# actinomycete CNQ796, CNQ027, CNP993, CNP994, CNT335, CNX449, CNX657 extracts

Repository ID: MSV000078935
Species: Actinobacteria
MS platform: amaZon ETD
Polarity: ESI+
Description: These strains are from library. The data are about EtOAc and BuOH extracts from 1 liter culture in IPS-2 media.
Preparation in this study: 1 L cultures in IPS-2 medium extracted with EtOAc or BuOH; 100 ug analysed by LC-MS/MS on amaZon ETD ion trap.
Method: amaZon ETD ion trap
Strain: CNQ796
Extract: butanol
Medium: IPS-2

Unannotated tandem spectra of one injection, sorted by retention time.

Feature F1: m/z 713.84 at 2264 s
msms = [(433.35, 999), (577.53, 437), (434.35, 271), (578.54, 110), (695.65, 66), (655.65, 35), (433.63, 34), (696.63, 28), (374.40, 28), (577.84, 26), (694.86, 23), (449.34, 23)]

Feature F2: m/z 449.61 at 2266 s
msms = [(337.30, 999), (338.34, 281), (381.33, 190), (338.54, 62), (395.38, 52), (339.31, 47), (383.29, 44), (382.28, 35), (337.68, 31), (403.21, 28), (344.26, 27), (259.10, 22), (360.42, 21), (389.39, 20)]

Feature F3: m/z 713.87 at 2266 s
msms = [(433.37, 999), (577.52, 512), (434.33, 336), (578.52, 186), (695.63, 64), (433.62, 51), (449.44, 45), (647.65, 43), (655.66, 40), (696.64, 29), (657.42, 29), (435.31, 25), (604.52, 22), (697.65, 21), (671.54, 21), (711.60, 21)]

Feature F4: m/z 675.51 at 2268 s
msms = [(338.41, 999), (605.56, 276), (339.41, 167), (606.57, 95), (321.38, 57), (631.53, 51), (303.37, 49), (640.51, 43), (577.53, 38), (663.51, 37), (656.80, 29), (449.44, 28), (607.48, 26), (338.86, 25), (320.38, 24), (605.79, 23), (589.61, 23), (640.98, 22)]

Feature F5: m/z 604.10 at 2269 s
msms = [(347.24, 999), (313.35, 870), (335.28, 759), (545.40, 584), (325.35, 514), (558.57, 455), (434.19, 440), (433.30, 437), (267.19, 372), (535.39, 367), (557.40, 363), (291.27, 352), (327.27, 343), (533.39, 340), (449.36, 316), (559.49, 310), (349.42, 301), (515.27, 256), (299.23, 248), (582.51, 242), (568.40, 237), (541.22, 233), (314.43, 233), (333.34, 206), (585.68, 202), (321.23, 194), (537.48, 193), (496.34, 193), (584.49, 184), (561.37, 183), (587.44, 173), (575.48, 169), (348.34, 155), (536.46, 154), (236.24, 154), (551.40, 150)]

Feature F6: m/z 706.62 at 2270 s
msms = [(366.45, 999), (367.43, 686), (338.48, 527), (688.69, 459), (587.42, 430), (686.68, 398), (339.44, 391), (540.41, 387), (670.47, 322), (659.54, 303), (687.66, 285), (551.55, 251), (704.57, 244), (661.50, 236), (660.53, 234), (650.59, 209), (689.63, 208), (632.61, 201), (368.45, 186), (340.44, 175), (635.63, 175), (553.49, 173), (692.51, 170), (577.47, 162), (349.37, 162), (690.73, 157), (588.48, 134), (683.26, 131), (689.08, 130), (662.56, 125), (671.62, 124), (664.98, 122), (658.59, 121), (367.73, 121), (647.48, 118), (691.86, 118)]

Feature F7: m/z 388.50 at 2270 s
msms = [(289.19, 999), (290.33, 203), (381.38, 182), (371.22, 138), (331.26, 137), (335.26, 124), (370.30, 119), (336.19, 115), (360.27, 115), (300.38, 76), (278.03, 72), (360.63, 72), (282.25, 69), (372.45, 69), (291.32, 69), (351.11, 68), (273.05, 67), (344.26, 66), (272.13, 64), (235.26, 64), (305.02, 64), (369.38, 63), (289.54, 60), (341.04, 60), (349.25, 59), (319.45, 52), (329.38, 51), (266.13, 50), (277.25, 46), (312.26, 45), (262.38, 44), (303.25, 44), (171.38, 43), (343.02, 41), (248.38, 40), (323.13, 33)]

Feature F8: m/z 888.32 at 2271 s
msms = [(617.33, 999), (621.31, 554), (870.44, 482), (577.55, 473), (646.40, 470), (857.77, 462), (645.41, 416), (851.64, 375), (886.77, 369), (631.38, 360), (859.96, 357), (825.88, 351), (603.58, 344), (871.80, 330), (718.65, 322), (876.70, 321), (877.10, 296), (622.35, 287), (685.63, 280), (733.75, 279), (885.97, 277), (735.63, 266), (782.62, 252), (839.94, 241), (660.63, 239), (520.50, 231), (871.13, 231), (405.13, 231), (827.85, 228), (734.63, 225), (445.32, 221), (707.76, 216), (783.63, 212), (449.30, 208), (604.38, 207), (774.01, 195)]

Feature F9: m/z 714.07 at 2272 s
msms = [(433.35, 999), (577.55, 457), (434.35, 317), (578.54, 128), (695.63, 87), (449.35, 74), (433.64, 65), (655.67, 56), (696.63, 52), (689.52, 28), (694.73, 25), (645.48, 25), (647.72, 24), (376.34, 23), (668.55, 22), (705.61, 21), (697.52, 21), (435.38, 21)]

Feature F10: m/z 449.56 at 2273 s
msms = [(337.31, 999), (338.34, 235), (381.32, 185), (382.40, 55), (339.21, 54), (395.35, 39), (288.63, 36), (337.76, 31), (356.32, 31), (447.40, 28), (391.14, 27), (259.21, 24), (415.41, 23), (261.12, 23), (380.01, 20)]

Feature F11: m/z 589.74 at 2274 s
msms = [(521.40, 999), (571.50, 974), (545.44, 802), (543.36, 748), (421.23, 508), (574.41, 498), (546.41, 482), (486.42, 424), (544.44, 409), (573.47, 386), (335.29, 359), (360.43, 322), (277.29, 315), (313.35, 314), (527.47, 309), (572.16, 304), (501.27, 298), (554.43, 294), (541.82, 291), (522.24, 287), (487.34, 279), (531.60, 277), (485.22, 274), (518.71, 257), (589.44, 245), (553.74, 237), (293.43, 225), (521.66, 224), (570.46, 220), (519.26, 198), (552.55, 191), (369.07, 188), (420.29, 184), (333.24, 181), (540.63, 178), (495.38, 172)]

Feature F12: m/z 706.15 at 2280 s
msms = [(366.46, 999), (338.42, 346), (367.42, 250), (339.33, 177), (688.70, 146), (686.67, 129), (670.04, 115), (650.58, 111), (670.58, 108), (368.46, 104), (659.60, 102), (660.48, 91), (525.42, 88), (578.53, 80), (587.40, 77), (540.40, 75), (574.53, 74), (687.80, 72), (661.46, 71), (619.44, 66), (570.45, 63), (632.10, 61), (551.50, 60), (449.28, 59), (349.35, 58), (703.54, 57), (579.43, 54), (676.76, 54), (669.61, 52), (689.82, 50), (552.54, 47), (367.65, 46), (704.59, 45), (496.32, 44), (332.33, 44), (553.42, 42)]

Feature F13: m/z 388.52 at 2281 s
msms = [(289.23, 999), (369.38, 170), (336.33, 143), (330.13, 124), (319.21, 119), (291.17, 116), (343.32, 100), (329.23, 86), (360.26, 82), (347.28, 75), (321.24, 63), (290.30, 63), (339.38, 60), (255.30, 59), (354.44, 56), (267.33, 56), (211.13, 56), (370.37, 56), (236.13, 54), (369.92, 54), (349.38, 54), (328.00, 50), (273.51, 49), (272.91, 47), (205.88, 46), (266.90, 45), (322.88, 45), (248.25, 44), (276.18, 40), (345.21, 40), (207.26, 38), (337.42, 37), (219.22, 36), (351.32, 34), (275.17, 33), (251.13, 32)]

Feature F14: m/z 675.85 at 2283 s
msms = [(338.39, 999), (339.37, 209), (606.60, 115), (577.53, 90), (321.40, 88), (605.55, 72), (338.72, 63), (303.24, 56), (640.52, 54), (631.51, 52), (607.49, 39), (589.49, 33), (655.53, 25), (336.39, 22), (449.49, 20)]

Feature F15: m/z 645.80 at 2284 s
msms = [(577.55, 999), (578.45, 399), (577.82, 187), (578.70, 57), (579.47, 47)]

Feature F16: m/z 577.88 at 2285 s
msms = [(321.31, 999), (299.34, 631), (335.31, 380), (313.35, 255), (322.33, 158), (307.31, 155), (421.40, 150), (575.52, 148), (314.43, 135), (336.55, 130), (239.09, 121), (265.26, 112), (470.01, 109), (422.35, 107), (531.54, 105), (559.55, 102), (447.38, 98), (285.45, 94), (540.38, 85), (388.36, 85), (279.37, 82), (300.23, 81), (293.26, 81), (240.21, 74), (360.36, 73), (223.38, 72), (569.45, 68), (423.13, 65), (456.38, 61), (301.31, 61), (473.38, 59), (286.38, 58), (505.28, 56), (530.59, 52), (530.02, 46), (533.30, 46)]

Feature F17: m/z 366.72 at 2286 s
msms = [(349.42, 999), (331.41, 832), (332.39, 196), (350.40, 169), (254.39, 85), (282.35, 77), (296.36, 61), (247.42, 58), (331.70, 57), (268.33, 51), (219.31, 45), (149.44, 41), (275.38, 41), (226.42, 40), (177.40, 40), (135.49, 39), (261.37, 37), (310.43, 37), (212.40, 30), (240.44, 30), (283.41, 27), (125.56, 24), (163.34, 22), (249.44, 22), (350.70, 20)]

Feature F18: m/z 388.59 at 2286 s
msms = [(289.27, 999), (336.29, 123), (287.19, 100), (330.26, 83), (251.88, 71), (371.30, 68), (369.19, 64), (212.25, 63), (325.38, 60), (149.16, 58), (125.51, 55), (303.03, 49), (319.15, 47), (321.13, 46), (326.38, 45), (242.26, 42), (279.13, 41), (261.01, 31), (219.13, 31), (275.16, 31), (273.38, 29), (283.26, 28), (364.51, 28), (345.06, 27), (354.38, 26), (360.38, 24), (274.25, 24), (251.38, 24), (291.21, 23), (224.25, 22), (306.12, 22), (349.12, 22), (335.26, 21), (305.26, 21), (321.75, 21), (320.00, 21)]

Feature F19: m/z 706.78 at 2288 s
msms = [(366.42, 999), (367.40, 846), (688.69, 577), (339.42, 547), (661.57, 464), (540.37, 376), (587.46, 376), (659.53, 363), (670.57, 353), (689.74, 301), (671.29, 299), (686.65, 280), (338.42, 271), (619.46, 267), (687.68, 267), (704.61, 265), (690.93, 263), (563.59, 243), (650.55, 234), (551.55, 222), (449.44, 222), (340.34, 217), (578.52, 206), (660.60, 203), (632.72, 175), (377.38, 165), (331.18, 156), (694.91, 154), (376.50, 151), (552.52, 146), (577.49, 138), (612.40, 136), (697.51, 133), (692.24, 128), (553.44, 123), (565.60, 123)]

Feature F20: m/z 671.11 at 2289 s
msms = [(603.58, 999), (604.55, 381), (669.53, 296), (603.77, 89), (413.32, 44), (360.39, 32), (651.70, 27), (652.94, 25), (312.27, 24), (612.44, 22), (619.42, 21), (427.29, 20)]

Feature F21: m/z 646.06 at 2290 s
msms = [(577.54, 999), (578.48, 406), (577.79, 133), (579.52, 114), (578.77, 36), (601.49, 23)]

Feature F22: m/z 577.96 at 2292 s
msms = [(321.27, 999), (299.32, 639), (335.29, 574), (313.43, 358), (360.28, 306), (566.76, 210), (307.41, 175), (336.47, 167), (327.37, 142), (559.43, 128), (451.76, 109), (349.16, 103), (533.39, 100), (322.28, 94), (361.39, 93), (279.31, 92), (508.58, 82), (443.11, 81), (544.50, 79), (567.51, 74), (575.51, 72), (467.31, 68), (365.38, 68), (424.51, 65), (469.27, 65), (532.48, 62), (300.34, 62), (293.39, 62), (477.44, 62), (503.51, 60), (310.63, 59), (493.08, 58), (511.38, 57), (417.13, 55), (576.02, 53), (267.16, 53)]

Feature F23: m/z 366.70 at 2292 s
msms = [(349.40, 999), (331.40, 765), (332.40, 221), (350.39, 220), (310.40, 87), (282.39, 59), (268.35, 54), (254.36, 50), (240.39, 40), (209.39, 38), (149.48, 38), (296.41, 37), (226.36, 34), (177.47, 32), (163.40, 32), (191.35, 31), (261.34, 30), (331.69, 30), (351.43, 30), (233.39, 30), (135.47, 26), (212.43, 25)]

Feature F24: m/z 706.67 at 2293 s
msms = [(366.45, 999), (367.44, 732), (689.65, 557), (688.69, 480), (659.48, 462), (686.67, 457), (693.01, 431), (619.41, 379), (662.55, 365), (551.55, 360), (339.47, 358), (687.55, 332), (661.50, 312), (587.54, 306), (670.52, 289), (368.45, 278), (540.38, 239), (574.59, 237), (340.39, 235), (704.52, 228), (687.97, 226), (577.50, 217), (634.68, 217), (603.29, 207), (450.45, 201), (583.96, 194), (612.88, 185), (578.54, 179), (554.38, 173), (602.35, 173), (441.31, 169), (620.00, 167), (660.54, 167), (617.44, 161), (650.68, 160), (338.41, 149)]

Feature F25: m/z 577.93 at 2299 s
msms = [(335.31, 999), (321.29, 788), (299.31, 735), (313.35, 338), (279.35, 261), (541.51, 243), (554.88, 243), (505.58, 205), (349.39, 198), (480.76, 189), (241.29, 173), (314.25, 171), (327.48, 165), (501.44, 161), (293.38, 154), (454.39, 132), (554.01, 125), (456.25, 121), (421.36, 120), (464.17, 114), (561.37, 114), (239.17, 113), (449.46, 109), (532.45, 107), (576.13, 105), (321.55, 104), (409.01, 103), (336.33, 102), (300.21, 101), (322.26, 101), (285.40, 97), (347.26, 92), (391.13, 88), (558.65, 86), (247.38, 84), (531.48, 84)]

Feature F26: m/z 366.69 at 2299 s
msms = [(349.41, 999), (331.41, 808), (332.36, 200), (350.38, 191), (349.66, 107), (331.67, 81), (296.38, 67), (310.41, 56), (268.44, 45), (226.49, 44), (219.45, 36), (254.36, 34), (282.44, 34), (135.55, 34), (333.37, 34), (275.45, 33), (233.35, 29), (247.40, 29), (240.38, 28), (177.42, 27), (350.70, 26), (261.30, 26), (149.56, 25), (348.42, 25), (163.46, 24), (283.30, 24), (351.48, 24)]

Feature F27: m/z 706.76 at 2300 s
msms = [(367.48, 999), (366.51, 678), (686.57, 623), (704.67, 551), (659.52, 471), (661.51, 441), (688.72, 439), (602.46, 334), (339.43, 314), (587.52, 282), (684.13, 268), (551.41, 246), (540.31, 243), (670.51, 240), (559.59, 231), (625.38, 224), (632.53, 216), (577.54, 209), (689.63, 207), (631.83, 204), (690.74, 193), (660.44, 191), (550.59, 188), (683.01, 182), (573.56, 176), (377.48, 174), (648.41, 165), (633.69, 154), (687.18, 153), (549.52, 152), (338.56, 152), (637.31, 149), (555.41, 149), (642.57, 138), (659.76, 132), (689.01, 125)]

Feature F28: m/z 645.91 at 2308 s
msms = [(577.54, 999), (578.47, 381), (577.79, 179), (579.49, 65), (578.70, 59)]

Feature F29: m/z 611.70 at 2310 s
msms = [(351.33, 999), (593.57, 659), (490.11, 459), (352.38, 426), (369.36, 353), (351.61, 206), (365.44, 199), (594.45, 186), (333.42, 165), (491.15, 150), (592.56, 113), (355.19, 113), (475.16, 113), (538.84, 112), (609.69, 108), (353.38, 99), (595.41, 97), (357.23, 97), (319.38, 93), (273.19, 88), (309.40, 81), (543.45, 76), (576.46, 74), (575.50, 72), (366.39, 72), (334.44, 70), (491.51, 65), (565.71, 63), (490.53, 63), (518.09, 62), (579.76, 59), (347.39, 59), (594.82, 57), (370.33, 57), (539.41, 54), (574.57, 53)]

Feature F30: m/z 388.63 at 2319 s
msms = [(289.18, 999), (341.25, 210), (290.18, 155), (291.05, 151), (360.27, 139), (318.14, 111), (331.21, 111), (361.15, 104), (343.32, 104), (289.54, 102), (369.19, 88), (275.01, 87), (239.13, 87), (311.19, 85), (329.25, 78), (297.13, 73), (277.19, 70), (353.46, 64), (335.60, 63), (354.75, 59), (371.09, 50), (296.33, 49), (299.13, 44), (372.27, 43), (292.07, 42), (211.26, 42), (277.39, 41), (370.37, 40), (351.13, 39), (278.95, 39), (317.15, 38), (253.08, 35), (286.93, 33), (319.92, 33), (321.35, 33), (330.13, 30)]

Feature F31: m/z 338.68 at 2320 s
msms = [(321.39, 999), (303.41, 941), (304.35, 207), (322.37, 188), (321.67, 78), (303.68, 77), (135.48, 72), (254.36, 62), (149.51, 61), (268.40, 55), (177.45, 54), (191.39, 52), (233.39, 51), (323.35, 47), (247.33, 46), (212.38, 45), (240.40, 43), (282.44, 42), (226.35, 39), (205.38, 35), (219.43, 35), (198.44, 31), (261.33, 22), (223.28, 21), (296.30, 20)]

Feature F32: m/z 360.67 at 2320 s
msms = [(341.30, 999), (317.13, 767), (297.26, 220), (305.38, 214), (261.13, 175), (246.88, 140), (292.95, 130), (291.26, 119), (342.25, 100), (263.38, 95), (273.95, 87), (215.12, 85), (250.00, 82), (325.25, 82), (319.12, 80), (298.12, 78), (187.38, 77), (287.38, 77), (249.25, 61), (243.12, 58), (303.25, 53), (314.25, 51), (260.25, 50), (289.25, 45), (336.88, 44), (344.00, 42), (295.00, 35), (122.75, 30), (259.12, 21)]

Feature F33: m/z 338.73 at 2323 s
msms = [(321.35, 999), (303.38, 882), (304.34, 169), (322.35, 158), (303.68, 57), (321.71, 57), (163.42, 50), (254.41, 48), (240.39, 43), (233.41, 41), (219.38, 39), (247.39, 39), (191.39, 37), (177.44, 37), (149.49, 36), (212.45, 35), (226.43, 33), (282.34, 31), (304.61, 28), (135.55, 28), (205.37, 25), (268.37, 23)]

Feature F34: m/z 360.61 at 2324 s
msms = [(341.63, 999), (261.10, 892), (312.26, 828), (249.23, 751), (341.14, 668), (301.13, 660), (298.26, 607), (317.21, 567), (271.13, 540), (259.16, 478), (281.01, 472), (237.26, 360), (313.63, 354), (240.13, 346), (291.14, 305), (226.13, 245), (231.26, 240), (287.26, 214), (326.13, 213), (235.35, 212), (215.13, 209), (303.12, 196), (263.18, 190), (316.50, 188), (340.38, 187), (293.25, 179), (247.13, 155), (333.26, 150), (265.25, 145), (268.38, 142), (227.12, 132), (315.04, 130), (191.25, 119), (149.38, 114), (161.12, 101), (252.88, 100)]

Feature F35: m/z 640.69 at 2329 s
msms = [(622.65, 999), (623.64, 571), (301.22, 495), (311.42, 420), (283.37, 376), (473.23, 248), (360.31, 240), (603.44, 180), (620.66, 171), (605.49, 165), (487.39, 144), (604.57, 125), (595.21, 123), (624.63, 121), (573.56, 117), (593.95, 101), (627.25, 97), (554.85, 95), (575.89, 94), (526.93, 93), (312.35, 92), (474.15, 90), (625.88, 89), (449.27, 89), (632.51, 84), (300.40, 80), (612.51, 79), (325.31, 78), (590.38, 71), (439.35, 70), (475.20, 69), (302.42, 68), (400.27, 67), (581.49, 67), (546.76, 67), (570.56, 64)]

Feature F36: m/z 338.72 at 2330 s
msms = [(321.39, 999), (303.41, 995), (304.36, 209), (322.38, 146), (233.39, 74), (321.70, 62), (268.42, 55), (254.38, 49), (149.51, 46), (247.39, 42), (163.47, 42), (191.41, 40), (177.45, 38), (219.42, 37), (226.31, 36), (240.40, 34), (282.41, 28), (304.66, 28), (135.53, 26), (193.49, 25)]

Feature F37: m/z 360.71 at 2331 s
msms = [(341.32, 999), (317.16, 488), (261.17, 473), (301.51, 344), (276.02, 300), (323.38, 246), (313.00, 239), (298.38, 225), (250.03, 204), (249.28, 181), (325.26, 157), (305.38, 150), (259.11, 150), (331.01, 140), (271.01, 140), (342.97, 139), (163.01, 131), (217.38, 113), (263.25, 108), (283.26, 101), (321.38, 95), (235.38, 88), (316.13, 81), (208.12, 77), (295.38, 75), (291.25, 59), (294.25, 54), (255.12, 49), (227.00, 47), (252.50, 43), (293.00, 38), (324.50, 35), (315.38, 32), (189.12, 32), (229.00, 32), (300.38, 23)]

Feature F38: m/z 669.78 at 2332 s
msms = [(603.56, 999), (650.75, 70), (311.28, 54), (662.06, 53), (649.67, 46), (667.53, 46), (283.41, 43), (427.34, 41), (360.43, 38), (647.95, 38), (330.37, 36), (600.50, 36), (413.30, 36), (652.71, 35), (602.58, 35), (625.43, 29), (312.52, 29), (611.44, 28), (486.38, 28), (556.04, 28), (647.38, 27), (332.34, 26), (652.14, 25), (627.16, 25), (473.26, 24), (511.38, 24), (612.47, 23), (331.34, 23), (584.76, 23), (389.20, 23), (628.02, 23), (623.19, 22), (333.19, 22), (557.15, 22)]

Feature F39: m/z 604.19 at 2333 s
msms = [(535.49, 999), (536.44, 372), (347.28, 216), (335.28, 189), (585.51, 188), (557.52, 165), (349.38, 113), (545.47, 111), (515.69, 109), (537.39, 96), (336.37, 86), (267.33, 83), (400.23, 75), (291.34, 74), (586.44, 73), (516.64, 71), (299.43, 68), (313.42, 68), (587.95, 64), (325.34, 63), (413.51, 62), (449.33, 58), (473.26, 58), (544.44, 56), (311.43, 55), (348.27, 55), (588.78, 54), (487.26, 53), (565.26, 53), (537.69, 53), (581.38, 52), (389.26, 50), (591.38, 50), (536.74, 50), (579.03, 49), (517.11, 47)]

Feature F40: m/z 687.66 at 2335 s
msms = [(667.74, 999), (603.53, 267), (619.59, 244), (668.67, 220), (649.72, 127), (578.58, 102), (669.72, 93), (620.61, 85), (604.52, 77), (677.01, 75), (617.56, 61), (641.49, 55), (668.05, 54), (625.48, 48), (429.35, 47), (431.22, 46), (481.41, 42), (627.58, 41), (607.53, 39), (629.75, 38), (640.17, 37), (559.39, 36), (349.16, 36), (662.47, 35), (608.42, 34), (655.05, 34), (671.49, 32), (485.45, 31), (602.48, 31), (631.71, 30), (348.26, 30), (623.68, 27), (670.98, 27), (561.39, 27), (579.45, 27), (670.61, 27)]
